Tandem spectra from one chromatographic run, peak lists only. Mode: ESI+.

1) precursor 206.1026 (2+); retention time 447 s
picco 55.0551: 14
picco 56.0504: 19
picco 57.0345: 2
picco 60.0453: 16
picco 67.0550: 5
picco 82.0657: 6
picco 83.0499: 17
picco 100.0763: 12
picco 101.0603: 17
picco 129.0547: 5
picco 142.0865: 71
picco 146.0813: 100
picco 164.0917: 2
picco 170.0814: 5
picco 188.0919: 71
picco 206.1036: 8

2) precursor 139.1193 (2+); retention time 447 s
picco 55.0188: 9
picco 67.0023: 4
picco 73.0292: 9
picco 81.0454: 12
picco 92.1109: 100
picco 121.0117: 5
picco 122.0715: 7
picco 139.1193: 4

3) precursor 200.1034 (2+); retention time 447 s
picco 69.0344: 1
picco 74.5216: 1
picco 77.7956: 1
picco 77.8194: 1
picco 77.8950: 1
picco 77.9317: 1
picco 77.9364: 2
picco 77.9625: 1
picco 81.3158: 1
picco 85.0587: 1
picco 85.0710: 1
picco 85.2170: 1
picco 86.0609: 2
picco 86.3551: 1
picco 87.0447: 12
picco 89.2303: 1
picco 107.8673: 1
picco 108.0447: 1
picco 109.0528: 2
picco 111.0451: 2
picco 111.0558: 2
picco 114.0667: 4
picco 120.5177: 1
picco 122.0604: 2
picco 137.0425: 1
picco 137.0705: 1
picco 138.5464: 1
picco 151.1948: 1
picco 154.0976: 24
picco 154.1214: 1
picco 159.0301: 1
picco 182.0933: 42
picco 182.1152: 1
picco 183.0481: 8
picco 200.1054: 100
picco 217.1538: 1

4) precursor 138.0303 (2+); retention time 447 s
picco 54.1192: 8
picco 55.0187: 70
picco 56.0221: 100
picco 64.0192: 14
picco 65.0065: 37
picco 66.0058: 11
picco 66.0095: 10
picco 71.5233: 9
picco 71.5280: 10
picco 73.0292: 45
picco 74.0326: 100
picco 74.6032: 8
picco 77.8747: 10
picco 77.8800: 12
picco 77.9790: 8
picco 81.3780: 9
picco 81.3851: 7
picco 81.4921: 7
picco 82.0657: 12
picco 85.0891: 7
picco 85.0950: 8
picco 85.1178: 13
picco 85.1248: 10
picco 85.1388: 8
picco 85.2048: 8
picco 85.2309: 8
picco 89.1210: 9
picco 89.1279: 9
picco 91.1075: 37
picco 93.4137: 9
picco 93.4204: 8
picco 102.9919: 9
picco 110.0604: 59
picco 120.0204: 68
picco 134.5043: 8
picco 159.0415: 9

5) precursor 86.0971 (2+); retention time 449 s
picco 56.6687: 4
picco 64.4131: 3
picco 69.0707: 19
picco 72.2536: 4
picco 77.9367: 4
picco 78.5394: 4
picco 78.5787: 3
picco 78.6123: 4
picco 78.6227: 4
picco 78.6279: 4
picco 78.6739: 4
picco 78.7149: 4
picco 78.7204: 3
picco 79.9283: 3
picco 82.1585: 3
picco 82.2564: 4
picco 82.2631: 3
picco 82.3192: 4
picco 86.0971: 100
picco 89.9698: 4
picco 89.9764: 3
picco 94.3668: 4
picco 99.0234: 4

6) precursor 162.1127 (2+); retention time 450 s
picco 55.0551: 7
picco 56.0503: 5
picco 70.0660: 3
picco 73.0656: 2
picco 74.0067: 4
picco 74.0609: 2
picco 84.0451: 32
picco 90.0555: 4
picco 98.0970: 16
picco 102.0555: 32
picco 116.0533: 13
picco 116.0713: 2
picco 116.1074: 100
picco 120.0116: 3
picco 120.0656: 8
picco 126.0552: 5
picco 144.0658: 11
picco 144.1019: 9
picco 162.1126: 40

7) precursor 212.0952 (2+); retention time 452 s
picco 58.0660: 4
picco 59.0501: 1
picco 70.0659: 1
picco 72.0817: 4
picco 88.0765: 1
picco 90.0920: 3
picco 108.0450: 1
picco 123.0113: 3
picco 166.0862: 1
picco 168.0683: 1
picco 194.0809: 2
picco 212.0952: 100

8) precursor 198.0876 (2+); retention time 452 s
picco 83.0611: 12
picco 93.0454: 9
picco 95.0612: 5
picco 110.0718: 100
picco 112.0402: 7
picco 134.0606: 3
picco 140.0345: 15
picco 152.0821: 47
picco 156.0770: 35
picco 180.0629: 4
picco 180.0797: 12
picco 198.0881: 36

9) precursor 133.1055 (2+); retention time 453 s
picco 50.2636: 2
picco 58.0660: 13
picco 59.0693: 12
picco 59.0739: 7
picco 60.0772: 7
picco 69.0346: 3
picco 72.0816: 3
picco 72.1908: 2
picco 75.3553: 2
picco 77.9362: 2
picco 78.6017: 2
picco 78.6060: 2
picco 78.6330: 2
picco 78.6377: 1
picco 78.6673: 3
picco 78.6893: 2
picco 78.7777: 2
picco 78.8083: 1
picco 78.8149: 1
picco 82.1319: 2
picco 82.3140: 2
picco 82.3199: 1
picco 82.3525: 1
picco 86.0968: 12
picco 86.1070: 2
picco 86.3546: 2
picco 87.1004: 69
picco 87.4406: 1
picco 90.1545: 2
picco 90.1910: 2
picco 94.4627: 2
picco 104.1867: 1
picco 121.7724: 2
picco 133.1057: 100

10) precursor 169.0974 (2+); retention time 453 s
picco 79.0550: 3
picco 106.0655: 2
picco 109.0767: 2
picco 113.0350: 3
picco 124.0759: 3
picco 134.0602: 35
picco 152.0707: 100
picco 169.0970: 16

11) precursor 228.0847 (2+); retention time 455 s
picco 54.1214: 1
picco 64.4075: 1
picco 72.0815: 1
picco 74.8300: 1
picco 74.9636: 1
picco 78.0993: 1
picco 78.1254: 1
picco 78.2417: 1
picco 78.2466: 1
picco 78.2951: 1
picco 81.0341: 6
picco 81.7625: 1
picco 81.7754: 1
picco 83.0611: 4
picco 84.0445: 1
picco 85.3582: 1
picco 85.5319: 1
picco 85.5824: 1
picco 86.3550: 1
picco 93.8590: 1
picco 93.8653: 1
picco 95.0609: 1
picco 96.2152: 1
picco 98.5484: 1
picco 107.8659: 1
picco 111.0444: 1
picco 112.0510: 1
picco 120.7842: 1
picco 131.8976: 1
picco 142.0501: 4
picco 153.8468: 1
picco 159.0523: 1
picco 182.1294: 5
picco 210.0738: 15
picco 210.1230: 2
picco 228.0843: 100

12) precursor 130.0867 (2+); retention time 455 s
picco 82.0656: 2
picco 84.0451: 3
picco 84.0815: 100
picco 130.0865: 50

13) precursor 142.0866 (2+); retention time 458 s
picco 51.6985: 4
picco 55.0552: 19
picco 56.0504: 61
picco 58.9312: 5
picco 60.0456: 18
picco 61.6498: 5
picco 68.0505: 7
picco 75.3117: 5
picco 78.6600: 6
picco 78.7559: 5
picco 78.7899: 5
picco 82.0662: 21
picco 82.1521: 5
picco 82.1943: 6
picco 82.2377: 4
picco 82.3333: 5
picco 83.0501: 7
picco 85.9431: 5
picco 85.9677: 5
picco 85.9810: 5
picco 86.0508: 5
picco 86.0605: 4
picco 86.1152: 5
picco 94.3481: 5
picco 96.0450: 38
picco 96.0814: 7
picco 96.2162: 8
picco 98.9859: 6
picco 100.0762: 75
picco 109.3599: 5
picco 116.4876: 5
picco 121.7690: 4
picco 121.7782: 6
picco 124.0399: 23
picco 124.0763: 5
picco 142.0865: 100

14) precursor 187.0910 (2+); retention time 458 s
picco 58.9308: 1
picco 67.0552: 1
picco 70.0659: 4
picco 74.5671: 1
picco 74.6330: 1
picco 77.7936: 1
picco 77.8242: 1
picco 77.9117: 1
picco 77.9328: 1
picco 77.9384: 1
picco 77.9437: 1
picco 77.9847: 1
picco 78.0635: 1
picco 81.4457: 1
picco 84.0816: 1
picco 85.1754: 1
picco 87.0560: 4
picco 88.0593: 3
picco 95.0690: 1
picco 97.9676: 1
picco 110.0560: 3
picco 116.0707: 3
picco 122.0601: 3
picco 123.0638: 18
picco 126.0510: 1
picco 131.0458: 1
picco 138.0553: 1
picco 139.0587: 7
picco 141.0856: 3
picco 141.1026: 3
picco 146.0819: 1
picco 151.0590: 4
picco 159.0959: 4
picco 169.0682: 8
picco 169.0975: 3
picco 187.0929: 100

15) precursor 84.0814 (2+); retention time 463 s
picco 56.0503: 2
picco 77.9315: 1
picco 81.6905: 1
picco 82.0658: 7
picco 84.0815: 100
picco 93.5889: 1

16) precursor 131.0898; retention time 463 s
picco 83.0691: 2
picco 84.0815: 23
picco 85.0847: 100
picco 131.0900: 64

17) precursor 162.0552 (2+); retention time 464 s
picco 55.0551: 2
picco 56.0504: 9
picco 79.0548: 1
picco 84.0451: 40
picco 89.0392: 6
picco 98.0608: 1
picco 98.0969: 3
picco 102.0553: 3
picco 106.0653: 1
picco 107.0496: 1
picco 116.0499: 21
picco 116.0709: 32
picco 116.1073: 25
picco 130.0500: 17
picco 134.0601: 6
picco 144.0445: 10
picco 144.0650: 3
picco 144.1021: 1
picco 145.0496: 5
picco 162.0551: 100

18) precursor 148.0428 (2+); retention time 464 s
picco 74.0067: 22
picco 102.0377: 100
picco 148.0427: 40

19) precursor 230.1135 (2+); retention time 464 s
picco 70.0659: 2
picco 70.6864: 1
picco 71.0499: 11
picco 86.0722: 1
picco 114.0666: 4
picco 166.0983: 2
picco 184.1083: 22
picco 212.0936: 2
picco 230.1141: 100

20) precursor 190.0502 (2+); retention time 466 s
picco 89.0392: 4
picco 92.0500: 3
picco 116.0498: 14
picco 134.0602: 7
picco 144.0446: 7
picco 144.1022: 4
picco 148.0395: 2
picco 162.0551: 100

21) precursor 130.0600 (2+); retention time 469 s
picco 84.0815: 100

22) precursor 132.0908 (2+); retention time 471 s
picco 58.0660: 18
picco 59.0738: 11
picco 69.0707: 9
picco 84.0815: 59
picco 85.0847: 10
picco 86.0609: 7
picco 86.0881: 14
picco 86.0971: 100
picco 132.0913: 37

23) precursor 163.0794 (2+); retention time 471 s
picco 56.0504: 16
picco 57.0538: 18
picco 84.0451: 48
picco 85.0483: 92
picco 89.0392: 8
picco 89.0605: 3
picco 90.0425: 23
picco 92.0581: 3
picco 107.0692: 4
picco 116.0504: 12
picco 116.0708: 18
picco 116.1072: 3
picco 117.0533: 100
picco 117.0744: 81
picco 117.1107: 13
picco 130.0505: 10
picco 131.0538: 48
picco 135.0636: 33
picco 145.0481: 46
picco 146.0534: 19
picco 163.0793: 25

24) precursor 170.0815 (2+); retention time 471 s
picco 67.0550: 6
picco 79.0550: 3
picco 80.0502: 9
picco 93.0581: 5
picco 108.0447: 4
picco 108.0813: 11
picco 110.0606: 4
picco 124.0759: 3
picco 135.0670: 9
picco 152.0707: 87
picco 153.0742: 15
picco 170.0811: 100

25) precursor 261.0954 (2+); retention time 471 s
picco 72.2770: 1
picco 75.4283: 1
picco 77.9364: 1
picco 78.6473: 1
picco 78.6697: 1
picco 78.6983: 1
picco 78.7418: 1
picco 82.2837: 1
picco 85.9572: 1
picco 94.4089: 1
picco 98.0969: 1
picco 115.0373: 2
picco 139.0757: 1
picco 144.1022: 4
picco 152.8462: 1
picco 180.5875: 1
picco 243.0842: 1
picco 243.1349: 2
picco 261.0947: 100

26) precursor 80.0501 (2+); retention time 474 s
picco 53.0395: 2
picco 80.0502: 100

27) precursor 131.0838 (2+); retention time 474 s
picco 84.0815: 22
picco 85.0847: 100

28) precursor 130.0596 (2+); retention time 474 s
picco 82.0658: 2
picco 84.0815: 100

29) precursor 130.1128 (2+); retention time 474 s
picco 82.0659: 3
picco 84.0815: 100

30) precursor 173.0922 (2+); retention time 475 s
picco 61.0294: 2
picco 68.0502: 2
picco 81.0455: 19
picco 82.0532: 4
picco 82.0659: 1
picco 83.0612: 2
picco 86.0971: 3
picco 95.0610: 35
picco 108.0686: 1
picco 109.0765: 12
picco 111.0559: 2
picco 125.0712: 4
picco 132.1021: 1
picco 137.0710: 19
picco 155.0816: 21
picco 173.0923: 100

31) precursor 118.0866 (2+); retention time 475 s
picco 58.0660: 14
picco 59.0738: 12
picco 72.0816: 77
picco 118.0866: 100

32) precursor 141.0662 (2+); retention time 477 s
picco 81.0455: 50
picco 95.0609: 24
picco 123.0557: 100
picco 141.0657: 38

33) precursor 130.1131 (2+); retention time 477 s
picco 84.0815: 100

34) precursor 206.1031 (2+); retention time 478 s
picco 55.0552: 4
picco 56.0504: 10
picco 60.0453: 9
picco 62.0610: 3
picco 70.6938: 3
picco 74.0608: 11
picco 78.1888: 2
picco 82.0659: 3
picco 83.0499: 4
picco 86.0609: 24
picco 90.0556: 13
picco 93.9734: 3
picco 97.0289: 4
picco 98.0602: 5
picco 98.4572: 2
picco 99.0447: 5
picco 100.0760: 8
picco 101.0600: 8
picco 103.5550: 3
picco 104.0500: 9
picco 107.8740: 3
picco 108.9798: 3
picco 110.0604: 2
picco 128.0705: 9
picco 132.0446: 3
picco 142.0865: 40
picco 146.0814: 43
picco 158.0809: 8
picco 160.0396: 20
picco 162.0549: 12
picco 164.0343: 9
picco 164.0920: 3
picco 170.0812: 14
picco 178.0505: 9
picco 188.0920: 100
picco 206.1025: 82

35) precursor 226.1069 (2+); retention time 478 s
picco 54.1268: 1
picco 57.0708: 1
picco 67.0551: 5
picco 68.0500: 1
picco 71.5964: 1
picco 74.6548: 1
picco 77.9088: 1
picco 77.9350: 1
picco 77.9395: 1
picco 81.4542: 1
picco 85.0654: 6
picco 85.1491: 1
picco 85.1551: 1
picco 85.1793: 1
picco 85.1980: 1
picco 85.2030: 1
picco 91.0548: 1
picco 95.0498: 1
picco 96.0449: 21
picco 97.0766: 1
picco 98.1469: 1
picco 98.4328: 1
picco 120.4222: 1
picco 122.0608: 1
picco 131.5847: 1
picco 134.6496: 1
picco 135.0675: 1
picco 136.0754: 1
picco 140.0708: 1
picco 162.0917: 1
picco 165.0552: 1
picco 166.0864: 1
picco 180.1022: 10
picco 208.0963: 3
picco 209.0561: 2
picco 226.1075: 100

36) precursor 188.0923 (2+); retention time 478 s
picco 55.0553: 3
picco 68.0504: 2
picco 70.0660: 9
picco 82.0655: 5
picco 84.0815: 4
picco 96.0815: 10
picco 98.0609: 3
picco 114.0553: 3
picco 114.0665: 3
picco 114.0917: 11
picco 124.0762: 4
picco 124.1123: 3
picco 128.0712: 4
picco 142.0865: 100
picco 142.1229: 4
picco 146.0815: 10
picco 170.0813: 20
picco 170.1176: 4
picco 188.0921: 75

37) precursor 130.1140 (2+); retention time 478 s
picco 82.0659: 2
picco 84.0816: 100

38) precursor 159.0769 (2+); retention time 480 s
picco 68.0505: 5
picco 70.0660: 100
picco 113.0714: 62
picco 114.0554: 9
picco 116.0710: 20
picco 131.0817: 13
picco 141.0663: 4
picco 159.0757: 21

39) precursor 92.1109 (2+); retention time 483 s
picco 60.0576: 4
picco 61.0653: 23
picco 71.9046: 3
picco 74.0874: 77
picco 75.3350: 3
picco 75.3434: 4
picco 77.9384: 4
picco 78.5585: 4
picco 78.5813: 3
picco 78.6472: 4
picco 78.6555: 3
picco 78.6609: 4
picco 78.6864: 5
picco 78.6918: 4
picco 81.3760: 3
picco 82.1585: 3
picco 82.2244: 4
picco 85.8600: 4
picco 85.8919: 5
picco 85.9155: 3
picco 85.9535: 4
picco 85.9624: 4
picco 85.9711: 4
picco 86.0011: 4
picco 86.0064: 3
picco 86.3591: 4
picco 89.8988: 3
picco 89.9583: 4
picco 90.0186: 3
picco 90.0555: 4
picco 90.1067: 4
picco 92.1109: 100
picco 94.3978: 4
picco 98.9129: 3
picco 107.8754: 4
picco 108.0473: 3

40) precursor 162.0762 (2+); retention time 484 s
picco 55.0187: 5
picco 55.0551: 2
picco 56.0504: 24
picco 62.0609: 7
picco 70.0297: 3
picco 73.0293: 2
picco 84.0451: 100
picco 89.0392: 10
picco 98.0607: 11
picco 101.0239: 5
picco 102.0554: 5
picco 116.0499: 43
picco 116.0709: 74
picco 116.1072: 8
picco 126.0552: 57
picco 130.0501: 43
picco 134.0601: 13
picco 144.0453: 16
picco 144.0656: 47
picco 144.1024: 3
picco 145.0497: 11
picco 162.0761: 26

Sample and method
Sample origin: Homo sapiens
Instrument: Thermo Q Exactive HF hybrid Orbitrap
Preparation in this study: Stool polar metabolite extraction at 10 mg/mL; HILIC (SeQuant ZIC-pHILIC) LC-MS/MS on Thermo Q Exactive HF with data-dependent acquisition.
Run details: material: feces; clinical group: not peanut allergic (tolerant); chromatography: HILIC; SeQuant ZIC-pHILIC (150 x 2.1 mm,5um); allergic infant: Tolerant 8 yrs
Title: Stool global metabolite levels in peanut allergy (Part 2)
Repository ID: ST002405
